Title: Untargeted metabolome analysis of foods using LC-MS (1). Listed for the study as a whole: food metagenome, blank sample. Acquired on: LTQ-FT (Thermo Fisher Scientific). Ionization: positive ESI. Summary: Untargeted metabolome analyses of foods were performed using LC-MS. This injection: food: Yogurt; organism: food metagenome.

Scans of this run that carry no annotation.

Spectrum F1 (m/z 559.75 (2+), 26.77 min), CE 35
strong (>30%): 972.426
medium (5-30%): 859.406 615.384 954.459 504.226 486.594 730.412 955.447 734.334
weak (<5%): 260.247 542.374 541.603 389.231 597.674 841.414 550.733 633.328 842.462

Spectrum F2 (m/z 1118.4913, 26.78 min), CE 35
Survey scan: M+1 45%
strong (>30%): 1100.602 972.495 955.443
medium (5-30%): 954.322 844.309 859.590 580.311 842.396 862.537 841.740 470.152 699.237 696.441 716.165 790.304 536.169 819.905 1101.517

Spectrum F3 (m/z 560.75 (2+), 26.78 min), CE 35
strong (>30%): 972.404 973.477 615.293 859.431
medium (5-30%): 499.694 955.445 860.388 504.265 974.466 486.625 551.018 616.301 541.992 730.342 487.351 748.513 954.387 956.566

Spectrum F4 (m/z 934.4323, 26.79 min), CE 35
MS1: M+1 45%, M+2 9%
strong (>30%): 770.341 747.473 769.499 752.576 788.550 671.499
medium (5-30%): 653.378 670.407 787.762 688.438 753.378 599.440 751.589 917.456 618.356 746.433 689.676 734.226

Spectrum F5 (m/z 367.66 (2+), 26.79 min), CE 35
strong (>30%): 588.248 570.234 358.647
medium (5-30%): 146.933 457.218 475.208 322.957
weak (<5%): 349.287 130.035 260.088 504.454 361.629 349.986 346.414 213.215 571.031 526.201 605.395

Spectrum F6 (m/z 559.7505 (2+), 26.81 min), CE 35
strong (>30%): 972.481
medium (5-30%): 859.348 615.421 954.513 504.403 486.493 730.330 973.569 955.523 541.865 734.284
weak (<5%): 550.991 260.105 841.692 389.344 597.475 937.564 633.407

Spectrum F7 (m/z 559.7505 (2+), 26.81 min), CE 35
strong (>30%): 972.478 973.448 499.618
medium (5-30%): 615.264 748.753 974.473 859.310 860.306 504.280 955.451 542.538 954.439 260.224 487.426 956.480 486.745 616.425 734.383

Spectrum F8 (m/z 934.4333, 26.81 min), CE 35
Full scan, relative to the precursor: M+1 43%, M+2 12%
strong (>30%): 752.439 770.452 653.396 671.259 788.643
medium (5-30%): 917.377 747.429 769.357 751.219 787.676 670.210 746.345 600.547 899.466 734.424 652.604 689.444 500.512

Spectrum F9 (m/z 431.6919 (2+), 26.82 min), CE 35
strong (>30%): 716.260 698.338
medium (5-30%): 146.997 603.147 422.656 413.788 260.119 699.202 414.503 527.643
weak (<5%): 367.123 423.478 585.484 358.627 395.743 717.657 605.368 428.493

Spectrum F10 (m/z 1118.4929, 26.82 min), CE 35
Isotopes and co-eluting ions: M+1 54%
strong (>30%): 1100.436 972.455 1101.759 842.199 973.390 955.529
medium (5-30%): 580.351 824.468 937.526 843.121 956.545 938.566 954.653 696.372 1084.669 713.475 695.329 589.507

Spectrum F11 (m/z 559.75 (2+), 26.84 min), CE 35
strong (>30%): 972.427
medium (5-30%): 615.256 859.336 504.242 954.447 541.954 486.802 730.339 955.365 734.356 260.190
weak (<5%): 550.761 486.135 973.561 389.260 841.410 385.134 598.381

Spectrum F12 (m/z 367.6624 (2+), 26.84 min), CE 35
strong (>30%): 588.317 358.786 570.236
medium (5-30%): 147.009 475.141 129.883 429.078 560.398
weak (<5%): 457.102 361.092 349.416 260.208 504.366 231.057 346.269 325.995 552.329 291.636
